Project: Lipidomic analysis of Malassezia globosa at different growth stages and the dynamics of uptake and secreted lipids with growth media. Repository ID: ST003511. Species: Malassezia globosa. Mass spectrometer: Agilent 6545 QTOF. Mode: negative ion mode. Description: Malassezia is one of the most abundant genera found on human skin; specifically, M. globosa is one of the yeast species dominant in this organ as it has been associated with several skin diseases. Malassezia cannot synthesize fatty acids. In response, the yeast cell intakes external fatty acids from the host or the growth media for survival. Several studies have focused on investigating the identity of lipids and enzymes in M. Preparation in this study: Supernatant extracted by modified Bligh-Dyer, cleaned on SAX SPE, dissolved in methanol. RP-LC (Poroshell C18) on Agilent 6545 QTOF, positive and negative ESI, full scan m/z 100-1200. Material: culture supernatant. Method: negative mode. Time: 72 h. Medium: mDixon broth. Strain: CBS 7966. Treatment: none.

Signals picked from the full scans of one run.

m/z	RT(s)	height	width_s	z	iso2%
136.892	1613	1.2e3	3	-	-
311.170	1613	2.5e3	22	-	-
309.174	1613	9.2e2	5	-	-
139.007	1614	1.8e3	7	-	-
472.316	1614	1.6e3	16	-	-
593.131	1614	1.1e3	4	-	-
559.329	1614	9.5e2	5	-	-
573.309	1614	9.8e2	5	-	-
756.628	1615	1.7e3	13	1	-
134.894	1615	2.4e3	6	-	-
543.318	1615	1.2e3	9	-	-
175.873	1616	1.7e3	4	-	-
142.925	1616	1.4e3	4	-	-
463.328	1616	1.0e3	3	-	-
102.957	1616	1.1e3	7	-	-
294.182	1616	1.0e3	7	-	-
118.996	1617	1.2e3	6	-	-
471.333	1617	1.1e3	5	-	-
381.233	1617	1.1e3	2	-	-
428.308	1617	1.3e3	19	-	-
501.308	1618	1.8e3	9	1	-
769.623	1618	1.5e3	12	1	-
157.012	1618	9.7e2	8	-	-
824.632	1619	1.2e3	13	-	-
825.630	1620	1.9e3	11	-	-
754.628	1620	1.3e3	10	-	-
533.315	1620	1.6e3	3	-	-
158.975	1620	1.4e3	7	-	-
416.324	1621	1.6e3	19	-	-
163.003	1621	1.1e3	7	-	-
418.326	1621	1.5e3	10	-	-
443.320	1621	1.1e3	3	-	-
490.317	1621	2.1e3	13	-	-
826.631	1622	1.4e3	8	-	-
463.323	1622	1.2e3	3	1	-
415.320	1622	1.9e3	8	-	-
128.001	1623	9.8e2	7	-	-
116.920	1623	9.5e2	10	-	-
475.306	1623	1.2e3	3	-	-
560.330	1624	9.6e2	10	-	-
